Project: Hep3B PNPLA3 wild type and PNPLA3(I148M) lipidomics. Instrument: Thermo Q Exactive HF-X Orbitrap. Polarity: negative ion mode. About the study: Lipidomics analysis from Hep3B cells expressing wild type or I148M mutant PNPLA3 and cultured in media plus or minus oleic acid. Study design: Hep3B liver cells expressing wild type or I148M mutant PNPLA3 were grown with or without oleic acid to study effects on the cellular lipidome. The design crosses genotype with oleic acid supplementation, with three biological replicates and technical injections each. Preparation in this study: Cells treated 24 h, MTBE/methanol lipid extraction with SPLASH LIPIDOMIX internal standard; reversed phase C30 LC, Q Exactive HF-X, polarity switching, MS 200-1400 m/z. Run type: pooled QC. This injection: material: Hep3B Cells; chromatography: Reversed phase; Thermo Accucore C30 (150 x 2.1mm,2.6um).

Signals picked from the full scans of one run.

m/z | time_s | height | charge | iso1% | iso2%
264.9344 | 1293 | 5.5e5 | 1 | 6 | -
384.9353 | 1296 | 3.7e6 | - | - | -
248.9721 | 1296 | 4.1e5 | - | - | -
329.0326 | 1297 | 4.1e5 | - | - | -
527.4669 | 1298 | 3.8e5 | 1 | 43 | 10
520.9100 | 1300 | 2.9e6 | 1 | 10 | -
368.9615 | 1300 | 6.2e5 | 1 | 9 | -
504.9364 | 1300 | 3.6e5 | - | - | -
202.9284 | 1309 | 4.5e5 | - | - | -
248.9602 | 1317 | 2.6e7 | 1 | 5 | 1
384.9353 | 1318 | 3.4e6 | - | - | -
329.0326 | 1318 | 3.9e5 | - | - | -
271.0160 | 1318 | 4.3e5 | - | - | -
226.9782 | 1319 | 8.8e5 | - | - | -
520.9100 | 1320 | 2.9e6 | 1 | 8 | 2
228.9055 | 1320 | 6.1e5 | - | - | -
368.9615 | 1320 | 5.8e5 | - | - | -
813.5978 | 1331 | 5.2e5 | - | - | -
481.4627 | 1401 | 3.9e5 | 1 | 35 | 9
729.6157 | 1402 | 1.8e6 | 1 | 51 | 14
499.4356 | 1417 | 3.6e5 | - | - | -
797.6028 | 1432 | 6.8e5 | - | - | -
745.6106 | 1440 | 2.1e6 | 1 | 52 | -
725.6419 | 1440 | 5.9e5 | 1 | 48 | 14
555.4990 | 1440 | 3.7e5 | - | - | -
212.9105 | 1462 | 6.2e5 | - | - | -
527.4670 | 1464 | 5.1e5 | - | - | -
813.5980 | 1481 | 9.3e5 | - | - | -
798.6062 | 1483 | 3.9e5 | - | - | -
859.5878 | 1496 | 4.7e5 | - | - | -
814.6014 | 1498 | 5.4e5 | - | - | -
316.9478 | 1502 | 2.3e6 | 1 | 5 | 2
452.9228 | 1502 | 9.3e5 | 1 | 9 | 3
588.8978 | 1502 | 5.0e5 | 1 | 12 | -
294.9533 | 1503 | 6.7e5 | 1 | 16 | 14
310.9311 | 1503 | 6.3e5 | 1 | 5 | 3
362.9411 | 1503 | 5.6e5 | 1 | 14 | 12
378.9183 | 1503 | 5.0e5 | - | - | -
332.9219 | 1503 | 4.7e5 | - | - | -
264.9345 | 1503 | 4.0e5 | - | - | -
400.9092 | 1503 | 3.6e5 | - | - | -
226.9658 | 1504 | 1.1e6 | 1 | 12 | 14
242.9434 | 1504 | 1.0e6 | 1 | 6 | 2
231.9314 | 1509 | 1.2e6 | - | - | -
235.9258 | 1509 | 9.3e5 | - | - | -
539.7871 | 1509 | 8.8e5 | 1 | 24 | -
222.8779 | 1509 | 3.9e5 | - | - | -
352.8537 | 1509 | 3.6e5 | - | - | -
210.8837 | 1511 | 4.2e5 | 1 | 2 | 72
304.9141 | 1512 | 6.2e5 | 1 | 6 | -
231.9314 | 1529 | 1.1e6 | - | - | -
